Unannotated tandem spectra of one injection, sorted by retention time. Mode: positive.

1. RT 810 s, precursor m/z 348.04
mz_values <- c(348.25, 331.22, 318.96, 294.76, 272.45, 249.67, 235.42, 172.29)
intensity_values <- c(13, 5, 9, 11, 30, 24, 100, 52)

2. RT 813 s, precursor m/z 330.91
mz_values <- c(312.75, 295.05, 285.03, 276.98, 269.47, 259.06, 254.90, 253.73, 252.77, 210.80, 203.21, 202.43, 187.06, 170.93, 127.76)
intensity_values <- c(28, 100, 8, 3, 7, 3, 7, 2, 16, 6, 12, 7, 3, 3, 5)

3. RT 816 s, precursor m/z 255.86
mz_values <- c(256.25, 241.12, 238.86, 238.13, 237.08, 220.70, 212.96, 195.89, 170.54, 136.99)
intensity_values <- c(18, 4, 100, 19, 30, 4, 4, 5, 7, 4)

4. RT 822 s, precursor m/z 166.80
mz_values <- c(166.52, 152.63, 151.51, 148.82, 138.76, 137.72, 134.76, 124.80, 121.09, 120.02, 106.64, 102.69, 86.17, 78.96)
intensity_values <- c(34, 52, 18, 100, 22, 5, 33, 19, 8, 20, 39, 22, 6, 33)

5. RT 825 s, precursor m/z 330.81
mz_values <- c(313.75, 312.78, 311.21, 295.05, 270.11, 269.35, 252.52, 251.86, 239.09, 221.31, 202.87, 202.12, 176.71, 155.01, 124.73)
intensity_values <- c(3, 31, 6, 100, 4, 11, 6, 5, 10, 3, 2, 3, 2, 3, 8)

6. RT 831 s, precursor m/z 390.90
mz_values <- c(278.75, 260.44, 180.84, 166.78, 163.08, 149.05, 112.66)
intensity_values <- c(75, 22, 10, 54, 11, 100, 2)

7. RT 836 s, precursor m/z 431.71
mz_values <- c(395.85, 336.44, 327.32, 291.84, 286.21, 184.02)
intensity_values <- c(12, 20, 56, 4, 15, 100)

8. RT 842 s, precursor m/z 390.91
mz_values <- c(278.74, 277.89, 260.44, 180.75, 166.80, 166.10, 163.05, 149.03, 112.71)
intensity_values <- c(90, 5, 13, 18, 50, 2, 14, 100, 3)

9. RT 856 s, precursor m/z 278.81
mz_values <- c(264.63, 260.99, 260.30, 246.64, 241.85, 228.95, 222.91, 204.59, 201.03, 166.75, 163.06, 149.02, 111.97, 98.48)
intensity_values <- c(29, 3, 7, 8, 4, 8, 6, 99, 6, 100, 5, 61, 4, 4)

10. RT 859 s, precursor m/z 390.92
mz_values <- c(278.73, 277.78, 260.49, 259.63, 180.83, 166.75, 163.07, 149.01, 112.60)
intensity_values <- c(84, 2, 21, 3, 8, 63, 9, 100, 5)

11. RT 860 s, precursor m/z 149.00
mz_values <- c(147.08, 134.70, 130.70, 120.80, 118.32, 116.65, 104.79, 102.07, 88.81, 72.91, 72.22, 58.80)
intensity_values <- c(23, 37, 51, 18, 7, 100, 39, 20, 12, 5, 8, 18)

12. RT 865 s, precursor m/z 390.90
mz_values <- c(278.76, 277.92, 260.53, 259.72, 180.63, 166.78, 163.02, 149.06, 112.56)
intensity_values <- c(65, 3, 17, 3, 10, 47, 16, 100, 2)

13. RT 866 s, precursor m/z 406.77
mz_values <- c(390.98, 388.19, 378.93, 377.51, 372.68, 371.25, 362.12, 359.23, 342.90, 339.01, 320.89, 306.59, 294.53, 292.49, 238.84, 200.96, 165.01)
intensity_values <- c(16, 100, 9, 29, 23, 35, 9, 30, 13, 3, 52, 17, 29, 14, 28, 14, 15)

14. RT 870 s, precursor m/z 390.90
mz_values <- c(278.80, 278.01, 260.37, 180.68, 166.76, 163.01, 149.04, 112.47)
intensity_values <- c(75, 5, 12, 16, 66, 14, 100, 5)

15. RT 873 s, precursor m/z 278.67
mz_values <- c(260.92, 204.61, 202.70, 201.87, 181.65, 180.67, 179.78, 172.19, 166.77, 149.03, 148.37)
intensity_values <- c(19, 100, 2, 4, 2, 4, 5, 3, 64, 38, 8)

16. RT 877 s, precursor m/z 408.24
mz_values <- c(390.74, 371.05, 357.62, 347.06, 296.45, 295.68, 279.91, 256.90, 223.09, 196.89)
intensity_values <- c(100, 6, 32, 22, 11, 6, 9, 15, 5, 5)

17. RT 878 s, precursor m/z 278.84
mz_values <- c(222.82, 204.58, 203.54, 180.71, 166.73, 162.96, 149.05)
intensity_values <- c(2, 100, 2, 11, 36, 5, 38)

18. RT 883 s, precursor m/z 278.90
mz_values <- c(204.67, 204.01, 202.98, 180.80, 180.15, 166.77, 162.99, 148.94)
intensity_values <- c(100, 13, 3, 11, 4, 26, 4, 41)

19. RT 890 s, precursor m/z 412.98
mz_values <- c(413.09, 394.76, 394.05, 332.61, 331.92, 328.36, 313.83, 306.49, 305.03, 300.89, 273.25, 188.88)
intensity_values <- c(12, 6, 4, 5, 12, 5, 4, 2, 6, 100, 5, 2)

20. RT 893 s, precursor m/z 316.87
mz_values <- c(317.06, 313.39, 312.65, 302.50, 299.91, 298.75, 280.43, 271.95, 270.96, 269.22, 244.83, 232.73, 222.52, 215.09, 201.53, 187.87, 187.01, 183.08)
intensity_values <- c(2, 5, 51, 17, 5, 100, 4, 3, 15, 8, 6, 4, 23, 6, 4, 9, 6, 7)

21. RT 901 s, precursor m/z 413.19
mz_values <- c(413.12, 397.70, 394.56, 364.16, 331.74, 318.56, 308.16, 301.91, 300.88, 276.31, 266.87, 170.53)
intensity_values <- c(22, 3, 3, 2, 13, 2, 4, 10, 100, 4, 3, 3)

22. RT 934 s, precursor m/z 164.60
mz_values <- c(164.52, 150.09, 147.41, 135.96, 132.74, 131.52, 122.68, 107.45, 102.64, 94.75, 93.05, 91.26, 84.96, 76.77)
intensity_values <- c(41, 15, 53, 20, 100, 12, 47, 49, 17, 42, 35, 10, 21, 37)

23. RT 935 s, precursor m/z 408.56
mz_values <- c(390.49, 371.46, 363.65, 350.44, 344.44, 326.55, 282.77)
intensity_values <- c(100, 11, 10, 30, 15, 20, 32)

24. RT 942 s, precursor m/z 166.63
mz_values <- c(166.56, 152.51, 148.64, 148.02, 147.17, 134.70, 133.76, 130.69, 124.50, 120.98, 120.15, 95.11)
intensity_values <- c(55, 7, 100, 5, 24, 8, 39, 10, 18, 29, 34, 23)

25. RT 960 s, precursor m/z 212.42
mz_values <- c(194.81, 194.01, 182.47, 181.09, 177.00, 162.49, 153.41, 152.74, 149.92, 148.93, 133.97, 120.80, 104.64, 91.04)
intensity_values <- c(100, 14, 8, 2, 8, 10, 30, 15, 60, 6, 3, 4, 4, 10)

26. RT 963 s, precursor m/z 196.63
mz_values <- c(178.75, 163.86, 144.69, 141.07, 126.94, 118.83, 72.99, 70.98)
intensity_values <- c(100, 15, 6, 5, 7, 11, 6, 6)

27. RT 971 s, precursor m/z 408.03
mz_values <- c(402.17, 398.90, 390.62, 388.96, 376.68, 375.22, 373.21, 362.01, 334.80, 326.37, 322.66, 295.04, 270.83, 206.87)
intensity_values <- c(71, 34, 100, 26, 32, 13, 19, 80, 59, 24, 19, 13, 4, 18)

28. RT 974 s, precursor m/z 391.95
mz_values <- c(279.97, 278.72, 260.38, 180.67, 166.81, 163.04, 150.25, 149.06, 112.61)
intensity_values <- c(2, 75, 18, 12, 57, 16, 3, 100, 2)

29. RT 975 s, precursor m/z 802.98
mz_values <- c(803.08, 785.34, 772.40, 740.29, 704.21, 688.88, 543.11, 537.58, 477.26, 412.97)
intensity_values <- c(5, 100, 50, 31, 31, 24, 6, 38, 21, 9)

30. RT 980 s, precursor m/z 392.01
mz_values <- c(279.66, 278.76, 278.08, 277.43, 260.64, 259.82, 181.67, 180.73, 166.82, 162.96, 149.06, 112.67)
intensity_values <- c(2, 70, 4, 3, 19, 3, 2, 16, 54, 17, 100, 3)

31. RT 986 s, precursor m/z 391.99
mz_values <- c(278.73, 277.80, 260.49, 180.69, 166.76, 163.03, 149.04, 112.41)
intensity_values <- c(65, 2, 14, 13, 55, 15, 100, 3)

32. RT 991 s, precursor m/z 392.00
mz_values <- c(374.99, 279.77, 278.77, 260.47, 180.76, 166.81, 166.07, 162.97, 150.00, 149.03, 112.75)
intensity_values <- c(2, 7, 56, 13, 19, 57, 3, 16, 4, 100, 3)

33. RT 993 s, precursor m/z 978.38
mz_values <- c(925.27, 889.70, 815.39, 814.35, 813.32, 795.65, 793.57, 783.47, 749.39, 729.37, 677.04, 649.19, 645.18, 631.35, 627.32, 613.60, 612.84, 547.07, 519.34, 509.32, 503.32, 479.31, 407.36, 369.00, 354.92, 328.32, 316.86, 295.13)
intensity_values <- c(29, 33, 12, 12, 34, 17, 35, 22, 15, 33, 16, 11, 11, 100, 59, 12, 33, 16, 13, 12, 29, 29, 21, 16, 14, 42, 17, 12)

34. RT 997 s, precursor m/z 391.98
mz_values <- c(278.71, 260.49, 259.60, 180.72, 167.83, 166.77, 165.98, 163.05, 149.05, 112.64)
intensity_values <- c(72, 18, 3, 18, 3, 59, 2, 14, 100, 2)

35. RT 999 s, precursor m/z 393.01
mz_values <- c(375.95, 375.11, 320.29, 318.31, 280.89, 279.79, 278.69, 261.59, 260.64, 258.86, 197.79, 181.73, 180.73, 168.76, 167.74, 166.79, 163.96, 163.00, 150.83, 149.94, 149.01, 112.31)
intensity_values <- c(3, 10, 2, 2, 8, 76, 23, 13, 14, 3, 3, 14, 15, 3, 45, 56, 9, 16, 3, 48, 100, 3)

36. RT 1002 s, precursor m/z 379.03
mz_values <- c(361.65, 360.36, 281.55, 280.81, 279.70, 249.92)
intensity_values <- c(64, 2, 14, 6, 3, 100)

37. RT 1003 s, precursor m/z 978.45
mz_values <- c(978.52, 961.41, 960.04, 925.37, 907.45, 857.32, 823.06, 815.53, 777.84, 741.11, 649.36, 645.44, 631.33, 627.12, 615.51, 613.28, 534.90, 517.22, 515.29, 508.84, 507.25, 501.25, 489.21, 461.31, 397.26, 351.24, 350.62, 332.98)
intensity_values <- c(46, 52, 26, 20, 16, 14, 16, 9, 10, 9, 51, 18, 100, 18, 19, 57, 20, 22, 35, 11, 28, 12, 10, 17, 10, 8, 10, 32)

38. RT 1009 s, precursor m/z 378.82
mz_values <- c(361.68, 361.00, 356.93, 335.24, 281.48, 280.54, 249.94, 232.14, 188.64)
intensity_values <- c(75, 7, 3, 2, 16, 5, 100, 2, 3)

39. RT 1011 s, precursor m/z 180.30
mz_values <- c(166.11, 162.79, 151.90, 148.02, 142.90, 139.16, 134.98, 124.63, 122.93, 120.22, 94.91, 89.78)
intensity_values <- c(8, 100, 3, 7, 2, 4, 9, 25, 4, 9, 8, 11)

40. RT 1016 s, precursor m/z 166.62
mz_values <- c(166.69, 152.74, 148.78, 147.78, 134.77, 130.89, 120.50, 119.49, 106.79, 87.03)
intensity_values <- c(24, 47, 100, 21, 33, 13, 20, 16, 9, 17)

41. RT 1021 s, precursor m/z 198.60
mz_values <- c(198.67, 194.98, 180.90, 166.74, 163.07, 161.82, 157.13, 152.79, 137.00, 134.86, 132.56, 124.96, 115.84, 110.65, 98.96)
intensity_values <- c(14, 5, 100, 32, 10, 5, 10, 19, 8, 6, 27, 5, 9, 28, 7)

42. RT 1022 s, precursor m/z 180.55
mz_values <- c(180.65, 163.79, 162.89, 161.52, 159.41, 151.77, 148.77, 121.89, 120.93, 120.17, 80.97)
intensity_values <- c(6, 5, 100, 3, 4, 3, 15, 3, 4, 3, 14)

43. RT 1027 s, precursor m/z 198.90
mz_values <- c(198.98, 196.70, 188.85, 184.54, 180.89, 167.92, 166.66, 162.91, 126.73, 124.42, 110.87, 106.82, 95.29, 84.97, 81.26, 70.59, 68.88)
intensity_values <- c(4, 7, 10, 15, 100, 4, 88, 25, 3, 9, 9, 3, 5, 29, 3, 3, 8)

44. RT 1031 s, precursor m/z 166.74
mz_values <- c(166.76, 152.66, 151.42, 148.79, 134.79, 130.90, 130.29, 125.03, 119.95, 108.86, 106.12, 104.01, 103.08, 92.97)
intensity_values <- c(100, 8, 15, 94, 14, 5, 18, 14, 30, 9, 14, 10, 8, 17)

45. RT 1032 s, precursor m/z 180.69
mz_values <- c(180.31, 170.87, 166.70, 162.82, 152.69, 148.68, 124.94, 123.16, 120.97, 110.72, 106.86, 82.58)
intensity_values <- c(7, 5, 3, 100, 4, 7, 3, 8, 21, 6, 12, 7)

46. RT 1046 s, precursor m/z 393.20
mz_values <- c(393.03, 327.51, 308.71, 280.87, 279.79, 278.99, 278.37, 262.59, 261.75, 260.97, 259.73, 258.56, 248.28, 207.24, 205.86, 198.40, 182.60, 181.74, 180.79, 168.68, 167.81, 166.79, 164.16, 163.01, 150.94, 150.02, 148.96, 112.59)
intensity_values <- c(3, 4, 6, 11, 65, 23, 11, 4, 16, 22, 6, 3, 3, 3, 2, 3, 3, 11, 20, 32, 38, 71, 19, 24, 16, 70, 100, 6)

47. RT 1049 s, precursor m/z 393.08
mz_values <- c(280.79, 279.78, 278.82, 278.18, 262.64, 261.55, 260.68, 259.16, 181.74, 180.69, 168.68, 167.80, 166.77, 166.16, 163.94, 163.10, 150.88, 150.04, 149.00)
intensity_values <- c(11, 67, 37, 3, 3, 9, 7, 3, 12, 18, 3, 34, 60, 3, 9, 17, 11, 50, 100)

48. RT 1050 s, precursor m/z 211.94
mz_values <- c(194.85, 179.82, 174.85, 165.97, 165.07, 150.07, 148.97, 148.15, 146.90, 132.97, 108.06, 104.01, 95.10, 94.47, 92.73)
intensity_values <- c(31, 4, 8, 4, 2, 11, 100, 5, 2, 2, 5, 2, 4, 10, 2)

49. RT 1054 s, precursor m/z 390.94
mz_values <- c(278.76, 260.43, 180.72, 166.78, 163.04, 149.05, 112.63)
intensity_values <- c(83, 22, 19, 59, 15, 100, 4)

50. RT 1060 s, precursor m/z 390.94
mz_values <- c(278.76, 260.59, 259.94, 180.72, 166.79, 163.03, 149.05, 112.59)
intensity_values <- c(85, 20, 6, 23, 63, 16, 100, 6)

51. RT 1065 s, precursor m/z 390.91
mz_values <- c(278.77, 278.13, 260.50, 253.37, 180.78, 166.80, 163.11, 149.02, 112.62)
intensity_values <- c(100, 7, 23, 2, 19, 57, 20, 96, 6)

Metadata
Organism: Pseudomonas aeruginosa
Acquired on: LCQ Advantage
Run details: strain: PA14; treatment: taurolithocholic acid (TLCA)
Dataset: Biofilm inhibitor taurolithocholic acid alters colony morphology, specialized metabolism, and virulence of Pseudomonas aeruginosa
